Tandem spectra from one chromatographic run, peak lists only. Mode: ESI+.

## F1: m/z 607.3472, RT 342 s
idx	ProductMz	Rel. Int.
1	146.9786	3
2	193.1336	5
3	203.1336	3
4	205.0877	4
5	231.1500	4
6	233.0804	6
7	249.1600	5
8	251.0911	7
9	259.1447	4
10	277.1546	15
11	305.1499	14
12	323.1592	14
13	333.2097	4
14	379.2214	4
15	417.2668	3
16	420.4556	3
17	435.2838	25
18	477.2976	13
19	495.3066	5
20	547.4058	6
21	607.3457	100

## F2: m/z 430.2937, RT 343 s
idx	ProductMz	Rel. Int.
1	141.0588	2
2	184.0795	3
3	223.8842	3
4	230.1742	3
5	242.8613	3
6	318.1677	14
7	413.3240	5
8	430.2934	100

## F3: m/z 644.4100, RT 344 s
idx	ProductMz	Rel. Int.
1	89.8996	1
2	134.0106	1
3	146.0669	1
4	239.2291	1
5	274.1467	1
6	293.1721	2
7	354.7725	1
8	360.1428	9
9	391.2834	1
10	451.1793	1
11	472.2675	18
12	532.2878	7
13	584.3918	22
14	644.4145	100

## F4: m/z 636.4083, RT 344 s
idx	ProductMz	Rel. Int.
1	128.1571	3
2	164.0704	3
3	178.0024	2
4	210.0771	3
5	238.1442	4
6	250.1398	3
7	251.0922	3
8	346.1992	3
9	368.2073	4
10	400.2770	2
11	442.2808	5
12	452.0879	3
13	464.2571	4
14	493.3762	2
15	524.2855	4
16	554.4033	11
17	576.3882	42
18	636.4055	100

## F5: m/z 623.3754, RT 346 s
idx	ProductMz	Rel. Int.
1	76.0725	2
2	193.0864	14
3	211.0968	11
4	221.0813	14
5	239.0919	56
6	257.1018	4
7	279.1339	13
8	295.1508	3
9	297.1448	4
10	313.1645	4
11	335.2744	3
12	391.2575	12
13	408.6570	3
14	409.2708	9
15	521.4004	10
16	563.3634	4
17	621.8307	3
18	623.3766	100

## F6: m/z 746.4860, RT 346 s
idx	ProductMz	Rel. Int.
1	88.0853	5
2	111.8651	5
3	195.0032	40
4	210.8093	5
5	228.0033	6
6	384.1180	5
7	436.0100	6
8	686.4576	13
9	746.4877	100

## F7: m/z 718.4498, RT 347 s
idx	ProductMz	Rel. Int.
1	90.0860	2
2	131.0495	4
3	177.2238	3
4	187.0767	2
5	215.1434	3
6	242.1538	18
7	243.1365	4
8	260.1639	13
9	270.1497	20
10	274.1439	3
11	288.1584	21
12	292.1544	10
13	306.1683	3
14	307.1525	2
15	316.1545	12
16	334.1652	21
17	352.1754	10
18	430.2215	4
19	431.0355	2
20	486.2815	12
21	542.3423	4
22	546.3046	5
23	575.4296	2
24	598.4056	16
25	602.3676	5
26	658.4307	27
27	718.4523	100

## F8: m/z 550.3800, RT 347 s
idx	ProductMz	Rel. Int.
1	133.0649	16
2	134.0683	9
3	151.0753	8
4	161.0599	44
5	162.0632	20
6	179.0705	35
7	180.0737	19
8	183.0646	6
9	189.0548	21
10	190.0585	13
11	197.0811	17
12	198.0846	9
13	207.0656	44
14	208.0688	29
15	216.1388	3
16	225.0761	100
17	226.0794	62
18	258.1489	6
19	262.1427	5
20	264.1305	3
21	276.1590	16
22	281.1399	5
23	304.1548	8
24	308.1488	3
25	322.1319	3
26	322.1650	29
27	360.2172	7
28	377.1922	12
29	378.1959	15
30	378.2293	15
31	434.2567	17
32	437.2137	8
33	438.2185	24
34	447.3473	3
35	490.3196	75
36	494.2827	5

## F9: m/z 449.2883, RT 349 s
idx	ProductMz	Rel. Int.
1	76.0653	6
2	89.0597	21
3	260.1086	6
4	337.1613	26
5	342.2742	7
6	351.3371	6
7	366.1906	5
8	387.9949	6
9	449.2859	100

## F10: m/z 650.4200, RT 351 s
idx	ProductMz	Rel. Int.
1	85.9254	5
2	131.0860	6
3	134.1786	5
4	177.0906	6
5	205.0862	39
6	206.0894	11
7	223.0970	83
8	224.0998	40
9	284.1493	25
10	344.1705	8
11	396.2753	11
12	456.2946	7
13	460.2686	6
14	478.2773	6
15	568.4221	24
16	590.4033	100
17	603.7957	5

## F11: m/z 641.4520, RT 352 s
idx	ProductMz	Rel. Int.
1	153.0546	6
2	171.0657	7
3	205.1701	7
4	280.1534	3
5	289.1922	4
6	293.1729	6
7	317.1857	8
8	335.1971	10
9	365.1941	8
10	469.3055	4
11	477.3191	100
12	529.3253	4
13	641.4500	41

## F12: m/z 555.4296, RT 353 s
idx	ProductMz	Rel. Int.
1	190.1226	3
2	208.1336	4
3	236.1278	9
4	254.1386	22
5	279.1567	9
6	331.1626	5
7	391.2822	100
8	443.2891	9

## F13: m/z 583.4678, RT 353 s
idx	ProductMz	Rel. Int.
1	95.9620	5
2	100.9265	6
3	128.9162	5
4	163.1129	6
5	190.1233	8
6	236.1286	84
7	254.1391	100
8	281.7350	5
9	366.2676	10
10	480.8257	5

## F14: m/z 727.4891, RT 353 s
idx	ProductMz	Rel. Int.
1	171.0659	6
2	216.0998	6
3	221.2688	5
4	261.1356	7
5	276.1222	8
6	288.1963	11
7	297.1958	20
8	299.2130	8
9	315.2068	21
10	343.2030	44
11	350.7995	6
12	361.2124	86
13	379.2204	10
14	388.2464	64
15	427.6526	6
16	477.3181	35
17	538.6294	5
18	555.3429	9
19	641.3681	6
20	667.8597	5
21	727.4883	100

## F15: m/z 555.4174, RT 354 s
idx	ProductMz	Rel. Int.
1	94.9668	1
2	190.1228	1
3	236.1290	4
4	254.1390	5
5	263.2371	1
6	331.1630	10
7	383.7823	1
8	391.1235	1
9	391.2812	20
10	405.1068	1
11	443.2881	19
12	488.0247	1
13	555.4139	100

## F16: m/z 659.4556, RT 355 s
idx	ProductMz	Rel. Int.
1	139.1231	8
2	201.1284	2
3	206.1186	2
4	223.1445	25
5	228.1383	4
6	229.1422	3
7	241.1557	2
8	246.1489	4
9	247.1532	4
10	251.1395	2
11	252.1227	2
12	256.1336	2
13	257.1369	2
14	269.1495	35
15	274.1439	2
16	275.1469	2
17	292.1542	7
18	293.1575	4
19	310.1675	2
20	331.2005	3
21	333.1422	8
22	334.1258	4
23	335.2684	7
24	353.2076	18
25	357.2520	5
26	375.1912	2
27	381.2747	10
28	417.2728	4
29	443.3256	8
30	445.2704	2
31	465.3329	10
32	487.3176	10
33	547.3341	5
34	577.4579	10
35	599.4395	46
36	659.4551	100

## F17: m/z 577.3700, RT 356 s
idx	ProductMz	Rel. Int.
1	100.9674	1
2	133.0645	1
3	147.0806	1
4	161.0599	5
5	165.0913	1
6	179.0699	2
7	189.0541	2
8	193.0858	1
9	197.0797	1
10	205.1347	1
11	207.0652	6
12	211.0976	1
13	223.1449	1
14	225.0760	10
15	235.0956	1
16	251.1401	1
17	253.1072	6
18	269.1497	2
19	293.1007	2
20	353.2095	2
21	381.2747	1
22	405.2246	6
23	409.1847	1
24	465.2463	11
25	465.3335	2
26	489.3198	1
27	517.3501	8
28	521.3105	1
29	577.3721	100

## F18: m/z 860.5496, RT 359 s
idx	ProductMz	Rel. Int.
1	91.9316	2
2	165.0487	2
3	259.1693	3
4	268.1695	10
5	286.1802	10
6	296.1643	14
7	314.1743	27
8	326.7598	2
9	332.1857	17
10	342.1700	11
11	343.7604	2
12	360.1809	20
13	378.1917	12
14	457.3119	2
15	611.6710	2
16	622.5497	2
17	628.3790	2
18	740.5026	9
19	800.5261	14
20	860.5495	100

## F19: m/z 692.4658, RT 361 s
idx	ProductMz	Rel. Int.
1	119.1554	13
2	161.0956	12
3	182.0811	14
4	205.0858	93
5	206.0886	22
6	210.0765	13
7	223.0970	13
8	233.0812	21
9	251.0916	77
10	252.0949	23
11	269.1001	19
12	348.1818	27
13	392.0681	15
14	408.1998	20
15	520.3143	16
16	520.6530	13
17	595.6798	15
18	610.4638	19
19	632.4498	100

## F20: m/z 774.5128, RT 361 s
idx	ProductMz	Rel. Int.
1	131.0493	1
2	159.0441	1
3	200.1436	1
4	205.0871	1
5	214.1586	2
6	215.1436	1
7	226.1238	1
8	232.1709	1
9	233.1546	1
10	242.1545	12
11	243.1374	5
12	244.1704	3
13	252.1382	1
14	260.1643	8
15	261.1497	3
16	270.1493	11
17	272.1655	1
18	288.1594	13
19	298.1446	3
20	306.1702	6
21	316.1541	7
22	331.1883	1
23	334.1649	10
24	352.1766	5
25	390.2270	1
26	430.2166	4
27	459.2742	1
28	486.2809	2
29	542.3460	5
30	598.4134	1
31	602.3685	6
32	654.4694	5
33	658.4340	1
34	662.3829	1
35	714.4913	13
36	774.5134	100

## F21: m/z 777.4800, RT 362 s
idx	ProductMz	Rel. Int.
1	213.0904	5
2	231.1025	21
3	259.0963	23
4	277.1066	56
5	295.1176	39
6	337.1280	5
7	424.3676	5
8	777.4737	100

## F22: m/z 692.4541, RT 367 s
idx	ProductMz	Rel. Int.
1	93.1319	2
2	164.0710	4
3	182.0815	2
4	189.0909	2
5	205.0869	11
6	206.0900	4
7	210.0761	3
8	233.0808	13
9	234.0850	3
10	238.1441	2
11	250.7366	2
12	251.0912	26
13	252.0948	14
14	269.1027	7
15	294.2062	2
16	312.1426	2
17	346.1959	2
18	368.2104	3
19	497.3371	2
20	498.3449	2
21	520.3245	3
22	610.4663	15
23	632.4493	50
24	692.4619	100

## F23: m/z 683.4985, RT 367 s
idx	ProductMz	Rel. Int.
1	335.2207	9
2	407.2405	13
3	519.3658	100
4	683.4976	52

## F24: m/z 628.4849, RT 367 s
idx	ProductMz	Rel. Int.
1	133.0650	6
2	161.0596	13
3	179.0706	15
4	189.0549	8
5	192.0662	7
6	207.0655	25
7	225.0761	100
8	276.1591	14
9	281.1378	16
10	299.1483	11
11	304.1530	16
12	322.1650	68
13	411.2737	3
14	434.2921	12
15	447.3470	3

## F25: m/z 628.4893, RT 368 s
idx	ProductMz	Rel. Int.
1	161.0602	12
2	179.0703	13
3	189.0549	5
4	207.0655	26
5	217.1225	4
6	225.0760	100
7	243.0870	4
8	258.1487	5
9	276.1596	14
10	281.1385	13
11	299.1493	11
12	304.1542	15
13	322.1651	71
14	411.2779	9
15	434.2901	11
16	568.4012	3

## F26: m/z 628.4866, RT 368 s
idx	ProductMz	Rel. Int.
1	133.0651	6
2	161.0598	12
3	179.0701	23
4	197.0807	7
5	207.0656	57
6	212.1564	5
7	225.0756	100
8	276.1587	29
9	281.1381	30
10	304.1530	23
11	322.1651	89
12	323.0356	6
13	411.2752	7
14	434.2899	8

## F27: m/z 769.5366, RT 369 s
idx	ProductMz	Rel. Int.
1	99.0420	6
2	121.9619	5
3	303.2056	39
4	317.1860	7
5	332.1834	100
6	343.2021	7
7	345.2183	51
8	388.2472	7
9	389.2063	12
10	515.0309	5
11	546.1629	6
12	692.2375	7
13	769.5361	69

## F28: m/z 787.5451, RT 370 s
idx	ProductMz	Rel. Int.
1	191.7782	2
2	193.1329	5
3	196.1278	3
4	256.2950	3
5	272.8342	3
6	277.1548	10
7	278.1381	3
8	305.1510	9
9	346.1659	3
10	411.2696	3
11	675.4163	4
12	705.5428	4
13	727.5249	25
14	787.5429	100

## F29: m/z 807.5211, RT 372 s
idx	ProductMz	Rel. Int.
1	79.8722	2
2	123.1443	3
3	201.0909	4
4	205.0859	4
5	219.1020	18
6	229.0868	9
7	247.0969	21
8	254.0496	2
9	265.1070	12
10	275.0908	14
11	293.1008	17
12	311.1106	12
13	635.3787	3
14	747.4976	11
15	807.5230	100

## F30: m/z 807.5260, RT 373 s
idx	ProductMz	Rel. Int.
1	82.0841	1
2	89.9332	1
3	173.0191	1
4	201.0917	7
5	205.0862	3
6	219.1021	6
7	229.0861	6
8	238.0152	2
9	247.0968	16
10	249.1130	2
11	265.1064	8
12	265.9109	1
13	275.0916	10
14	293.1018	16
15	299.7102	2
16	311.1127	19
17	349.1633	2
18	367.1750	5
19	375.7363	2
20	386.3648	2
21	398.3495	2
22	635.3816	2
23	687.4779	2
24	691.4492	2
25	720.2025	2
26	747.5013	10
27	807.5239	100

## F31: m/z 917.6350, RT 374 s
idx	ProductMz	Rel. Int.
1	172.1090	4
2	210.8798	4
3	241.0864	5
4	259.0959	5
5	269.3275	4
6	287.0921	14
7	305.1021	5
8	333.0959	13
9	351.1079	8
10	377.0818	5
11	857.6075	15
12	917.6353	100

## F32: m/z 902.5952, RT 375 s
idx	ProductMz	Rel. Int.
1	169.1802	4
2	181.9688	4
3	296.1631	17
4	314.1752	16
5	342.1686	15
6	670.0701	6
7	736.5712	4
8	842.5826	15
9	902.5984	100

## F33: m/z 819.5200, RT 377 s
idx	ProductMz	Rel. Int.
1	120.0593	3
2	189.1920	3
3	213.0913	4
4	231.1003	4
5	259.0970	17
6	277.1066	13
7	281.1004	4
8	287.0893	4
9	295.9364	3
10	305.1019	19
11	323.1116	21
12	379.1728	3
13	647.3738	7
14	759.4996	16
15	819.5209	100

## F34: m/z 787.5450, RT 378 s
idx	ProductMz	Rel. Int.
1	193.1328	5
2	226.9520	8
3	277.1547	15
4	305.1482	7
5	306.2064	5
6	323.1607	15
7	351.2281	7
8	383.7335	4
9	615.3983	15
10	705.5363	8
11	727.5247	49
12	787.5428	100

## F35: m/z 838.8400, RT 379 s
idx	ProductMz	Rel. Int.
1	90.9767	33
2	153.8625	3
3	158.9641	45
4	226.9515	100
5	362.9269	26
6	416.7728	4
7	430.9135	17
8	739.9871	4

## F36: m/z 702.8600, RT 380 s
idx	ProductMz	Rel. Int.
1	90.9766	34
2	158.9643	48
3	226.9516	100
4	362.9274	18
5	375.8640	4
6	397.3759	3
7	670.8784	4

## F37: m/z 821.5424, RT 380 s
idx	ProductMz	Rel. Int.
1	78.0219	3
2	157.1025	3
3	201.0910	4
4	219.1023	17
5	221.1188	4
6	223.8510	3
7	237.1130	25
8	247.0966	14
9	259.0964	6
10	265.1071	25
11	277.1062	4
12	283.1176	42
13	323.1151	4
14	324.1147	4
15	380.0867	3
16	559.9429	3
17	589.3708	4
18	596.3374	4
19	686.0494	4
20	761.5164	12
21	786.3517	4
22	821.5364	100

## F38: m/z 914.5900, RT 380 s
idx	ProductMz	Rel. Int.
1	293.1722	21
2	308.1644	8
3	326.1772	18
4	336.1591	7
5	354.1680	9
6	372.1802	10
7	400.1784	8
8	402.3965	5
9	418.1873	12
10	428.2448	7
11	682.4354	6
12	742.4496	6
13	854.5846	8
14	914.5955	100

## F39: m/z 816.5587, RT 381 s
idx	ProductMz	Rel. Int.
1	102.9418	2
2	128.1421	2
3	203.2352	2
4	242.1542	3
5	244.1706	3
6	270.1491	5
7	288.1598	5
8	293.1726	9
9	298.1429	3
10	316.1535	8
11	320.1481	3
12	362.1612	9
13	532.2927	3
14	644.4158	10
15	756.5397	17
16	804.6539	2
17	816.5608	100

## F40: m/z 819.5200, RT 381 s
idx	ProductMz	Rel. Int.
1	213.0916	14
2	231.1008	13
3	241.0855	15
4	245.0811	9
5	259.0957	37
6	277.1070	21
7	281.1011	5
8	287.0909	7
9	295.1156	5
10	305.1007	25
11	323.1117	36
12	379.1744	6
13	759.5012	23
14	819.5227	100

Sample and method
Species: Bacillus subtilis
MS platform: Q Exactive
Preparation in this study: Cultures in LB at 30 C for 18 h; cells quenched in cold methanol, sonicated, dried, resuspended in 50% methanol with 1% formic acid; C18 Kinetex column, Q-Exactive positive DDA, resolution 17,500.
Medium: LB
Title: Bacilus subtilis fungus interaction II
Accession: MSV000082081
